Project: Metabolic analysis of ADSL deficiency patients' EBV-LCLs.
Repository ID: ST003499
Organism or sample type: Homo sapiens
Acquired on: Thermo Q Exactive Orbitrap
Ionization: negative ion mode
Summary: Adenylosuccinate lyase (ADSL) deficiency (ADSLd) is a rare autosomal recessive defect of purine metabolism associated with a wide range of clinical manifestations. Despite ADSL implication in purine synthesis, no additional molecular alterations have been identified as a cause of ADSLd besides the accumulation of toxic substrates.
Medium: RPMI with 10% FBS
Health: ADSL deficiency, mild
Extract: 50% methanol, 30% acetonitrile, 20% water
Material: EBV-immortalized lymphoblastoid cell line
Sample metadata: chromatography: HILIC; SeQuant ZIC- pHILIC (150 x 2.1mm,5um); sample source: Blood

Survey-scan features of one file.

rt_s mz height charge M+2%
734 176.951 1.5e5 - -
735 176.944 4.1e5 - -
735 256.910 2.3e5 - -
735 706.814 2.0e5 - -
735 156.936 1.5e5 - -
735 406.035 1.3e5 - -
735 414.886 6.7e4 - -
737 180.952 6.2e5 - -
737 194.956 6.1e5 - -
737 194.954 4.9e5 - -
737 394.847 4.3e5 - -
737 255.913 3.3e5 - -
737 352.890 2.8e5 - -
737 281.249 2.2e5 - -
737 125.900 1.9e5 - -
737 194.961 1.2e5 - -
737 513.823 1.2e5 - -
737 213.079 1.1e5 - -
737 428.847 9.3e4 - -
737 543.031 5.9e4 - -
737 156.943 5.2e4 - -
738 152.986 6.0e5 - -
738 294.928 4.8e5 - -
738 146.046 3.0e5 - -
738 356.862 2.1e5 - -
738 194.958 2.0e5 - -
738 404.054 1.2e5 - -
738 142.975 1.0e5 - -
738 219.186 9.2e4 - -
738 171.031 5.1e4 - -
739 145.062 1.7e5 - -
739 187.900 9.8e4 - -
739 244.059 4.9e4 - -
739 105.019 4.8e4 - -
741 586.855 4.0e5 - -
741 96.982 2.6e5 - -
741 189.052 2.6e5 - -
741 272.924 1.8e5 - -
741 135.082 1.4e5 - -
741 155.108 1.0e5 - -
741 130.096 9.9e4 - -
741 216.916 9.7e4 - -
741 132.946 9.2e4 - -
741 196.890 5.6e4 - -
742 608.837 4.0e5 - -
742 194.971 1.9e5 - -
742 294.906 1.1e5 - -
742 232.902 9.9e4 - -
742 624.802 9.7e4 - -
743 175.946 4.1e5 - -
743 454.839 1.6e5 - -
743 364.945 1.2e5 - -
743 99.056 1.1e5 - -
743 172.142 1.1e5 - -
743 96.892 1.0e5 - -
743 296.895 9.3e4 - -
743 131.046 7.7e4 - -
743 183.103 5.2e4 - -
744 234.914 2.5e5 - -
744 176.928 1.8e5 - -
744 474.813 1.8e5 - -
744 256.918 1.6e5 - -
744 96.997 1.5e5 - -
744 86.025 1.4e5 - -
744 296.870 9.6e4 - -
744 336.877 9.6e4 - -
744 298.046 8.7e4 - -
744 668.816 8.6e4 - -
744 826.774 8.5e4 - -
746 129.056 4.8e5 - -
746 96.980 3.7e5 - -
746 241.012 2.6e5 - -
746 185.082 1.4e5 - -
746 219.164 1.2e5 - -
746 526.826 1.0e5 - -
747 98.967 2.0e5 - -
747 338.989 1.6e5 - -
747 535.038 1.5e5 - -
747 194.082 1.0e5 - -
747 102.020 9.0e4 - -
747 116.960 4.8e4 - -
748 249.171 8.5e4 - -
749 289.033 5.3e5 - -
749 387.011 1.9e5 - -
749 88.004 1.2e5 - -
749 119.035 1.1e5 - -
749 196.929 1.1e5 - -
749 631.800 6.1e4 - -
751 72.009 7.4e4 - -
751 504.012 7.2e4 - -
752 282.020 5.8e5 2 -
752 87.009 3.1e5 - -
752 587.030 2.0e5 - -
752 663.025 1.8e5 - -
752 685.008 1.6e5 - -
752 218.933 7.5e4 - -
752 782.984 7.0e4 - -
753 215.002 9.7e4 - -
753 307.081 8.4e4 - -
753 730.759 7.1e4 - -
754 289.116 3.4e5 - -
754 117.019 2.9e5 - -
754 294.872 1.1e5 - -
754 127.015 6.3e4 - -
754 222.765 6.0e4 - -
754 848.753 5.9e4 - -
754 387.093 5.9e4 - -
754 374.847 5.9e4 - -
756 532.842 3.5e5 - -
756 85.030 3.4e5 - -
756 132.030 2.3e5 - -
756 728.796 2.0e5 - -
756 125.900 1.8e5 - -
756 176.944 1.5e5 - -
756 219.186 1.1e5 - -
756 223.028 9.7e4 - -
756 219.142 7.0e4 - -
756 752.741 5.9e4 - -
756 251.148 5.8e4 - -
756 219.207 5.4e4 - -
757 630.819 2.8e5 - -
757 175.036 2.1e5 - -
757 172.142 1.1e5 - -
757 654.765 7.5e4 - -
757 194.977 6.0e4 - -
757 94.993 5.7e4 - -
757 174.041 5.7e4 - -
757 135.945 5.6e4 - -
757 194.962 5.6e4 - -
757 163.113 4.9e4 - -
758 219.167 1.0e5 - -
758 680.790 9.4e4 - -
758 108.022 8.3e4 - -
758 221.150 7.7e4 - -
758 153.092 7.2e4 - -
758 131.046 5.7e4 - -
759 98.956 2.6e5 - -
759 93.019 9.1e4 - -
759 460.028 8.9e4 - -
759 103.004 5.9e4 - -
759 121.066 5.9e4 - -
759 169.123 5.8e4 - -
761 112.052 6.7e4 - -
761 175.025 6.6e4 - -
761 425.081 5.5e4 - -
761 208.098 5.4e4 - -
761 180.522 4.9e4 - -
761 136.040 4.9e4 - -
762 652.801 1.7e5 - -
762 125.900 1.3e5 - -
762 131.071 8.4e4 - -
762 272.000 8.0e4 - -
762 152.072 6.7e4 - -
763 319.044 1.8e5 - -
763 176.944 1.1e5 - -
763 141.067 8.2e4 - -
763 85.012 6.1e4 - -
763 574.798 5.9e4 - -
763 279.233 5.5e4 - -
764 336.888 3.2e5 - -
764 354.839 1.0e5 - -
764 97.960 5.7e4 - -
764 95.976 5.7e4 - -
764 569.055 5.3e4 - -
764 118.999 5.2e4 - -
766 194.900 5.0e5 - -
766 178.884 4.6e5 - -
766 434.865 2.6e5 - -
766 198.893 2.5e5 - -
766 471.078 2.4e5 - -
766 186.046 2.2e5 - -
766 113.036 9.0e4 - -
766 750.777 8.6e4 - -
766 123.056 8.4e4 - -
766 167.058 7.3e4 - -
766 168.050 6.7e4 - -
766 92.026 5.8e4 - -
766 171.031 5.8e4 - -
767 198.992 1.2e5 - -
767 357.000 1.0e5 - -
767 149.009 8.4e4 - -
767 241.058 7.3e4 - -
768 259.023 3.9e5 - -
768 298.963 3.3e5 - -
768 554.824 1.8e5 - -
768 209.030 7.3e4 - -
768 196.867 7.2e4 - -
768 129.039 6.6e4 - -
768 196.933 5.8e4 - -
769 220.900 1.0e5 - -
769 231.051 6.4e4 - -
769 298.047 5.0e4 - -
771 325.520 2.1e5 - -
771 275.089 1.1e5 - -
771 652.047 1.1e5 - -
771 213.078 9.8e4 - -
771 141.019 6.8e4 - -
771 166.040 5.1e4 - -
771 299.044 4.9e4 - -
772 184.958 1.9e5 - -
772 199.007 1.7e5 - -
772 500.972 1.4e5 - -
772 480.983 8.6e4 - -
772 150.971 6.9e4 - -
772 139.007 6.1e4 - -
772 323.029 5.3e4 - -
773 103.999 6.0e5 - -
773 303.084 1.5e5 - -
773 127.897 8.5e4 - -
773 424.978 8.0e4 - -
773 140.986 7.6e4 - -
773 674.783 7.3e4 - -
773 196.976 5.8e4 - -
774 238.911 2.6e5 - -
774 125.900 1.5e5 - -
774 742.070 1.2e5 - -
774 282.953 9.0e4 - -
774 253.145 6.9e4 - -
776 73.029 4.4e5 - -
776 76.970 2.2e5 - -
776 282.963 1.9e5 - -
776 309.507 9.6e4 - -
776 137.001 6.0e4 - -
776 386.980 5.8e4 - -
776 180.981 5.6e4 - -
776 349.054 4.9e4 - -
777 216.981 2.7e5 - -
777 96.979 1.6e5 - -
777 456.847 1.4e5 - -
777 284.911 1.0e5 - -
777 219.167 9.8e4 - -
777 576.806 9.1e4 - -
777 264.161 6.7e4 - -
777 97.029 6.5e4 - -
777 219.208 5.4e4 - -
778 154.966 2.8e5 - -
780 115.040 4.3e5 - -
780 116.929 3.1e5 - -
781 87.009 2.9e5 - -
781 80.965 2.8e5 - -
781 98.967 1.8e5 - -
781 125.024 7.2e4 - -
781 110.000 5.9e4 - -
781 127.015 5.2e4 - -
782 611.146 4.5e5 1 -
782 305.069 3.9e5 2 -
782 358.870 1.5e5 - -
782 271.057 9.8e4 - -
782 338.067 7.6e4 - -
782 96.981 6.8e4 - -
782 243.087 5.2e4 - -
783 289.068 3.9e5 - -
783 387.046 7.2e4 - -
785 274.873 5.3e5 - -
785 96.978 1.5e5 - -
785 527.974 1.3e5 - -
785 134.895 1.1e5 - -
785 236.024 1.1e5 - -
785 478.829 9.3e4 - -
785 275.872 7.9e4 - -
785 137.024 7.1e4 - -
785 176.896 6.9e4 - -
785 140.966 5.2e4 - -
786 76.970 2.1e5 - -
786 507.993 1.4e5 - -
786 94.993 1.2e5 - -
786 219.186 8.9e4 - -
786 346.056 8.6e4 - -
786 625.947 8.2e4 - -
786 173.082 8.1e4 - -
786 263.976 7.2e4 - -
786 543.936 7.1e4 - -
786 335.102 6.5e4 - -
786 647.928 4.9e4 - -
786 201.040 4.9e4 - -
787 527.956 4.6e5 1 19
787 744.086 2.4e5 1 -
788 88.988 3.3e5 - -
788 125.900 1.8e5 - -
788 603.966 1.3e5 - -
788 184.061 9.1e4 - -
788 186.965 7.7e4 - -
788 196.867 7.5e4 - -
788 312.891 5.9e4 - -
788 166.966 5.0e4 - -
788 252.491 4.8e4 - -
788 217.035 4.8e4 - -
790 506.992 4.7e5 - -
790 111.009 3.0e5 - -
790 220.976 6.5e4 - -
790 293.534 6.3e4 - -
790 163.025 5.7e4 - -
790 598.788 5.6e4 - -
790 157.014 5.3e4 - -
790 275.089 5.3e4 - -
790 210.992 5.1e4 - -
791 588.076 2.2e5 1 -
791 274.057 6.5e4 - -
791 109.041 5.7e4 - -
791 139.040 4.9e4 - -
792 352.851 8.4e4 - -
792 158.009 5.6e4 - -
794 103.999 5.3e5 - -
794 402.011 4.1e5 1 -
794 101.024 4.1e5 - -
794 115.040 4.0e5 - -
794 263.475 2.4e5 - -
794 314.897 6.2e4 - -
794 374.952 5.9e4 - -
794 238.901 5.5e4 - -
794 122.994 5.2e4 - -
794 197.082 4.9e4 - -
795 128.035 4.9e5 - -
795 216.919 1.1e5 - -
795 174.937 8.1e4 - -
796 78.919 2.2e5 - -
796 118.942 1.7e5 - -
796 205.035 1.6e5 - -
796 330.902 6.6e4 - -
796 109.030 5.6e4 - -
797 166.975 4.4e5 - -
797 261.073 2.5e5 - -
797 96.977 2.4e5 - -
797 113.061 9.9e4 - -
797 144.067 8.4e4 - -
797 254.875 8.2e4 - -
797 99.009 8.2e4 - -
797 126.056 6.6e4 - -
797 266.900 5.9e4 - -
799 118.952 3.4e5 - -
799 229.047 8.8e4 - -
799 244.953 7.5e4 - -
799 229.072 5.9e4 - -
800 114.056 6.0e5 - -
800 154.966 5.2e5 - -
800 247.057 4.7e5 - -
800 125.900 1.5e5 - -
800 199.061 6.3e4 - -
801 73.030 3.9e5 - -
801 149.061 6.6e4 - -
801 246.062 5.2e4 - -
801 222.765 5.2e4 - -
802 172.025 9.1e4 - -
802 219.186 8.6e4 - -
804 219.051 5.8e4 - -
805 114.056 5.5e5 - -
805 252.884 1.9e5 - -
805 215.056 1.1e5 - -
805 173.045 1.0e5 - -
805 193.035 6.8e4 - -
805 187.025 6.3e4 - -
805 219.208 5.8e4 - -
805 315.058 5.3e4 - -
806 147.030 3.6e5 - -
806 80.917 3.1e5 - -
806 178.844 9.0e4 - -
806 332.860 7.2e4 - -
806 233.067 5.4e4 - -
808 175.061 2.2e5 - -
808 203.056 7.0e4 - -
808 199.098 5.9e4 - -
809 87.009 3.0e5 - -
809 254.882 2.0e5 - -
809 96.978 1.8e5 - -
809 125.900 1.4e5 - -
809 177.040 6.4e4 - -
810 219.186 1.0e5 - -
810 500.811 5.2e4 - -
811 300.885 1.6e5 - -
811 94.993 1.4e5 - -
811 330.862 6.1e4 - -
811 208.098 5.8e4 - -
811 219.142 5.6e4 - -
811 108.022 5.6e4 - -
811 181.014 4.8e4 - -
813 144.975 5.5e5 - -
813 80.917 3.6e5 - -
813 260.892 2.3e5 - -
813 380.852 8.1e4 - -
813 402.834 6.4e4 - -
813 166.023 5.9e4 - -
813 159.030 5.5e4 - -
813 191.013 4.9e4 - -
813 167.071 4.8e4 - -
814 105.936 4.5e5 - -
814 161.046 1.6e5 - -
814 189.040 1.4e5 - -
814 290.968 1.1e5 - -
815 103.999 5.0e5 - -
815 140.072 1.3e5 - -
815 196.098 7.5e4 - -
815 294.868 6.3e4 - -
815 157.014 6.2e4 - -
816 115.040 4.3e5 - -
816 76.970 1.9e5 - -
816 604.071 1.5e5 - -
816 164.083 6.0e4 - -
818 98.025 4.1e5 - -
818 175.025 1.8e5 - -
818 192.920 1.3e5 - -
